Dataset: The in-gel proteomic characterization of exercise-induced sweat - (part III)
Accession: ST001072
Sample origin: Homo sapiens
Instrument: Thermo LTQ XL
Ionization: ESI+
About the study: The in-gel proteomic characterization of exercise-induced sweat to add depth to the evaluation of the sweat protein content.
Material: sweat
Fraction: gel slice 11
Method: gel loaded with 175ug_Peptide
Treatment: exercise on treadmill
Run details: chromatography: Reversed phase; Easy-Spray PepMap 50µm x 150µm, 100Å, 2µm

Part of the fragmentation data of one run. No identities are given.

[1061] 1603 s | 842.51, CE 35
(436.12, 511);
(454.24, 213);
(472.23, 157);
(535.18, 293);
(553.37, 265);
(798.61, 640);
(812.58, 269);
(824.01, 269);
(824.63, 999);
(825.54, 161)

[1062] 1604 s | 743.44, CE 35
(255.24, 179);
(272.15, 112);
(320.17, 166);
(436.05, 110);
(628.76, 119);
(699.51, 366);
(713.61, 101);
(724.58, 204);
(725.46, 999);
(726.46, 121)

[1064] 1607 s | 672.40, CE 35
(255.17, 321);
(557.83, 339);
(628.45, 999);
(635.90, 181);
(636.87, 133);
(653.15, 153);
(653.96, 734);
(654.69, 531);
(655.55, 212);
(662.77, 300)

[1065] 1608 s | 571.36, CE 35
(255.17, 260);
(456.91, 119);
(476.87, 108);
(477.89, 94);
(534.77, 138);
(535.80, 95);
(541.33, 106);
(552.99, 999);
(554.12, 370);
(561.99, 185)

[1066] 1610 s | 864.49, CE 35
(708.50, 519);
(749.82, 97);
(802.43, 87);
(803.65, 62);
(804.53, 381);
(820.56, 224);
(834.22, 81);
(845.93, 234);
(846.59, 999);
(849.04, 65)

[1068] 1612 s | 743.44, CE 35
(255.21, 192);
(272.16, 132);
(320.22, 147);
(436.14, 184);
(454.34, 145);
(699.53, 538);
(713.39, 138);
(724.84, 541);
(725.60, 999);
(726.55, 177)

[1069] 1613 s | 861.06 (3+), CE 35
(810.67, 240);
(840.17, 330);
(842.56, 294);
(843.63, 323);
(965.48, 815);
(966.21, 999);
(1001.05, 267);
(1001.92, 357);
(1081.34, 811);
(1174.47, 497)

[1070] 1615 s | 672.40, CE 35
(255.08, 378);
(558.04, 184);
(577.90, 163);
(628.38, 999);
(635.78, 213);
(642.57, 167);
(653.79, 919);
(654.63, 686);
(655.43, 246);
(663.10, 205)

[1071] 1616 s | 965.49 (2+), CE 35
(520.37, 332);
(835.53, 289);
(934.94, 254);
(947.37, 861);
(948.15, 389);
(1059.51, 359);
(1160.59, 366);
(1247.66, 999);
(1248.64, 301);
(1433.71, 575)

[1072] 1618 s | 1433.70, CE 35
(783.20, 92);
(1337.56, 90);
(1371.81, 115);
(1373.77, 154);
(1385.56, 80);
(1389.25, 205);
(1389.93, 206);
(1397.72, 362);
(1403.52, 263);
(1415.78, 999)

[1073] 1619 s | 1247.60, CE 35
(692.35, 107);
(972.67, 129);
(1187.48, 231);
(1203.65, 619);
(1211.73, 160);
(1216.63, 253);
(1217.63, 258);
(1220.04, 127);
(1228.97, 295);
(1229.67, 999)

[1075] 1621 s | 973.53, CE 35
(402.42, 109);
(714.55, 89);
(731.51, 999);
(937.61, 58);
(938.56, 103);
(942.99, 53);
(943.74, 61);
(954.95, 148);
(955.63, 454);
(956.68, 474)

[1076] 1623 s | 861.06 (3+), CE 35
(402.26, 110);
(731.54, 195);
(840.06, 115);
(842.58, 999);
(843.53, 605);
(965.81, 762);
(966.63, 122);
(1001.29, 263);
(1081.30, 428);
(1174.40, 158)

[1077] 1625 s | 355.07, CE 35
(267.07, 999);
(284.85, 133);
(311.11, 88);
(336.28, 81);
(337.03, 316);
(338.07, 41);
(339.17, 42)

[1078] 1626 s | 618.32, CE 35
(385.35, 211);
(402.38, 999);
(523.92, 131);
(581.99, 127);
(583.27, 131);
(588.40, 237);
(599.54, 653);
(600.30, 921);
(601.31, 857);
(608.90, 168)

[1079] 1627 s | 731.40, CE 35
(402.35, 300);
(616.96, 163);
(685.17, 95);
(695.04, 208);
(699.16, 116);
(701.47, 127);
(711.31, 99);
(712.57, 350);
(713.40, 999);
(714.33, 569)

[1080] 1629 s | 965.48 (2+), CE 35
(835.46, 269);
(850.83, 296);
(929.22, 279);
(946.98, 528);
(947.93, 680);
(1247.65, 999);
(1248.72, 287);
(1346.83, 325);
(1433.64, 680);
(1434.65, 400)

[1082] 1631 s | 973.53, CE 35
(402.31, 161);
(714.48, 70);
(731.46, 999);
(937.53, 77);
(938.48, 114);
(943.57, 85);
(954.39, 103);
(954.99, 160);
(955.62, 394);
(956.67, 447)

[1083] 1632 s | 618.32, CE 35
(385.28, 131);
(402.25, 666);
(503.73, 178);
(524.01, 122);
(524.99, 118);
(581.64, 148);
(599.31, 291);
(600.16, 999);
(601.32, 576);
(608.54, 238)

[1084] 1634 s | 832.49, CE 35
(532.27, 148);
(718.17, 271);
(785.75, 121);
(786.86, 115);
(795.71, 121);
(796.70, 177);
(802.53, 327);
(813.65, 619);
(814.64, 999);
(815.64, 175)

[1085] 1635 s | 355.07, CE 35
(267.00, 999);
(284.85, 119);
(311.25, 43);
(336.34, 80);
(337.06, 342);
(339.08, 42);
(354.90, 41)

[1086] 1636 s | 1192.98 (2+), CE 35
(718.34, 517);
(1082.57, 412);
(1139.52, 506);
(1172.55, 415);
(1174.50, 849);
(1175.14, 999);
(1177.02, 450);
(1283.63, 702);
(1284.67, 500);
(1878.83, 490)

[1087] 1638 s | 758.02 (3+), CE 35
(572.57, 999);
(643.00, 245);
(643.97, 351);
(689.59, 264);
(721.94, 238);
(737.61, 444);
(739.43, 891);
(740.28, 982);
(746.55, 359);
(978.74, 275)

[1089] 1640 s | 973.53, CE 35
(402.35, 125);
(572.28, 86);
(731.54, 999);
(937.04, 91);
(937.83, 86);
(938.73, 77);
(943.66, 115);
(954.72, 209);
(955.55, 467);
(956.56, 612)

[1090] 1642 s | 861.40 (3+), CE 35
(731.47, 197);
(746.88, 110);
(842.47, 999);
(843.50, 584);
(844.43, 124);
(965.76, 556);
(966.71, 142);
(1000.95, 120);
(1001.74, 145);
(1081.29, 288)

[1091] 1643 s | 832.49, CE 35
(532.35, 112);
(631.49, 113);
(717.68, 253);
(787.75, 140);
(796.08, 142);
(802.49, 236);
(805.56, 109);
(813.50, 593);
(814.51, 999);
(815.64, 256)

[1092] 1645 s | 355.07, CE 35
(267.04, 999);
(284.94, 147);
(311.06, 65);
(336.37, 101);
(337.00, 303);
(337.97, 42);
(339.06, 56)

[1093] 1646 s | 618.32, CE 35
(385.10, 190);
(402.26, 794);
(504.13, 290);
(573.92, 181);
(581.75, 224);
(587.42, 150);
(588.42, 210);
(599.66, 999);
(600.50, 729);
(601.36, 496)

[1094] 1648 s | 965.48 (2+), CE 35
(520.32, 263);
(943.53, 246);
(946.55, 309);
(947.63, 935);
(948.32, 438);
(1059.77, 281);
(1160.59, 236);
(1247.55, 999);
(1347.55, 284);
(1433.70, 412)

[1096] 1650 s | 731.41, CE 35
(402.23, 241);
(616.85, 310);
(684.81, 111);
(695.14, 151);
(696.36, 112);
(712.04, 175);
(712.67, 327);
(713.41, 999);
(714.47, 382);
(722.13, 136)
